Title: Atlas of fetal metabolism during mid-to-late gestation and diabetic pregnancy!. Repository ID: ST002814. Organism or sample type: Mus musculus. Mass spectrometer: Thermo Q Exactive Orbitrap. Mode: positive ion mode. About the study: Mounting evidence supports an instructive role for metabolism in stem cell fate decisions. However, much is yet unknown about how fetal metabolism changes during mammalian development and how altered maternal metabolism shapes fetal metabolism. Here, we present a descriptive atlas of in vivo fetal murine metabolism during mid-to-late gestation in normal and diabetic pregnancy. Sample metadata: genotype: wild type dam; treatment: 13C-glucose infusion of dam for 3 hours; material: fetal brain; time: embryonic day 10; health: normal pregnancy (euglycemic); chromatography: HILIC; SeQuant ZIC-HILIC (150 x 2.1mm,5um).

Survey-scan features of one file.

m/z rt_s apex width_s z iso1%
278.1333 325 3.4e4 22 - -
322.1594 325 3.1e4 13 - -
159.0647 325 3.1e4 28 - -
123.0549 325 3.1e4 44 - -
266.1223 325 3.0e4 28 - -
246.1326 325 2.9e4 47 - -
235.1167 325 2.6e4 54 - -
182.1018 325 2.3e4 22 - -
155.1061 325 2.2e4 38 - -
104.0593 325 2.1e4 41 - -
247.1019 325 1.9e4 19 - -
425.0818 325 1.8e4 12 - -
218.1016 325 1.7e4 28 - -
281.1120 325 1.6e4 25 - -
198.1118 325 1.5e4 25 - -
212.0836 329 1.5e5 41 - -
312.1638 329 1.4e5 22 1 14
292.1489 329 1.3e5 19 1 19
339.1748 329 8.6e4 22 - -
282.0819 329 4.6e4 25 - -
127.0498 329 3.9e4 25 - -
238.0736 329 3.5e4 22 - -
100.0394 329 2.6e4 32 - -
186.0754 329 2.6e4 41 - -
152.0370 329 2.3e4 22 - -
404.9837 329 1.8e4 28 - -
143.1062 329 1.5e4 22 - -
121.0936 329 1.2e4 16 - -
378.1312 332 3.1e5 32 1 18
118.0519 332 3.0e5 22 - -
356.2163 332 2.3e5 25 1 18
217.0673 332 1.8e5 31 1 15
214.0979 332 1.7e5 50 - -
194.1016 332 1.4e5 35 - -
272.0881 332 1.2e5 19 - -
330.1297 332 9.7e4 16 - -
616.1740 332 8.7e4 104 1 45
277.0841 332 7.6e4 25 - -
733.2524 332 6.8e4 25 1 45
164.0733 332 5.2e4 22 - -
